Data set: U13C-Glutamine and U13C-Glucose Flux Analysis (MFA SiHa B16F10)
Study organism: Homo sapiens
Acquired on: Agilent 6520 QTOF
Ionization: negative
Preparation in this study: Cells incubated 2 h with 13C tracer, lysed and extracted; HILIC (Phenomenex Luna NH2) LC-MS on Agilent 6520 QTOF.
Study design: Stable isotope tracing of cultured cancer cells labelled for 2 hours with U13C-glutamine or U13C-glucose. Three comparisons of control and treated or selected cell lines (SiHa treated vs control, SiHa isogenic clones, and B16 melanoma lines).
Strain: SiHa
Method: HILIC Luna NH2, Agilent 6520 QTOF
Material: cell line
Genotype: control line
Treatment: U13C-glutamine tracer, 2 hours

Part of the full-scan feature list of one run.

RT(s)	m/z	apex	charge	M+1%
190	309.175	5.8e3	-	-
190	349.205	5.4e3	1	23
190	500.278	4.3e3	1	35
192	464.312	4.3e3	-	-
193	265.148	2.5e4	1	18
194	480.308	5.8e3	1	37
194	478.294	5.1e3	1	34
194	436.282	4.4e3	-	-
194	836.544	3.7e3	1	56
195	325.184	2.0e4	1	22
196	492.345	5.3e3	-	-
198	215.032	3.4e4	-	-
198	219.044	3.6e3	-	-
199	368.121	3.4e4	-	-
201	367.105	7.9e4	-	-
201	311.167	1.5e4	-	-
201	747.558	7.0e3	1	48
202	297.153	6.2e3	1	24
203	366.109	1.9e4	-	-
203	285.045	5.4e3	-	-
206	547.168	4.5e3	-	-
206	223.100	3.5e3	-	-
207	283.030	6.5e3	-	-
209	773.546	1.4e4	1	54
211	764.557	5.5e3	1	37
211	339.111	3.4e3	-	-
212	209.085	1.4e4	-	-
213	687.543	4.6e3	1	49
214	761.580	4.7e4	1	48
214	745.502	1.0e4	1	43
214	719.485	5.0e3	1	45
215	507.298	5.0e3	1	46
216	331.264	4.1e3	1	22
218	327.233	2.7e4	1	28
218	616.470	6.6e3	-	-
218	151.060	4.0e3	-	-
218	207.137	4.0e3	1	15
218	307.263	3.9e3	-	-
218	509.312	3.9e3	1	36
219	309.279	5.7e3	-	-
220	329.248	2.0e4	1	26
220	305.248	7.8e3	1	22
221	789.548	5.2e3	-	-
221	461.310	5.0e3	-	-
221	311.294	4.4e3	-	-
222	832.653	5.6e3	1	66
223	303.232	1.6e4	1	23
223	790.537	3.9e3	1	43
224	283.264	1.9e5	1	20
224	463.327	8.3e3	1	31
224	379.251	4.0e3	-	-
225	788.544	1.1e4	-	-
226	281.248	1.0e5	1	20
226	299.308	1.4e4	-	-
226	339.327	4.0e3	1	30
227	279.233	1.2e4	-	-
227	269.247	9.9e3	-	-
227	301.217	9.6e3	1	28
227	224.090	3.7e3	-	-
229	267.232	4.0e3	-	-
230	747.518	4.4e4	1	46
230	435.296	8.5e3	1	27
230	187.007	7.7e3	-	-
231	351.220	5.7e3	1	27
232	255.233	2.9e5	1	17
233	253.217	3.3e4	-	-
233	212.089	7.5e3	-	-
233	467.316	4.8e3	1	28
234	838.559	7.2e3	1	51
235	241.217	1.2e4	1	23
235	814.555	3.3e3	1	52
236	254.220	6.6e3	-	-
237	283.163	6.2e3	-	-
237	736.498	5.6e3	1	49
237	132.092	3.9e3	-	-
238	297.244	7.7e3	1	26
239	372.139	6.3e3	-	-
240	369.121	1.2e5	-	-
240	312.164	2.5e4	-	-
241	119.036	3.1e4	-	-
241	227.201	2.0e4	1	16
241	367.357	8.7e3	1	28
241	762.528	7.3e3	-	-
241	555.272	3.3e3	1	36
242	370.130	2.3e4	-	-
243	181.071	1.6e5	-	-
243	353.049	1.1e4	1	24
243	143.035	6.4e3	-	-
244	371.136	4.2e4	-	-
244	907.533	6.5e3	1	55
245	763.540	4.7e3	-	-
246	130.087	4.6e5	1	7
246	310.150	1.5e5	1	15
247	881.518	1.0e4	1	55
248	182.075	1.2e4	-	-
248	313.168	3.8e3	-	-
248	371.059	3.6e3	-	-
249	59.015	1.7e4	-	-
249	113.024	1.5e4	1	11
249	71.015	6.0e3	-	-
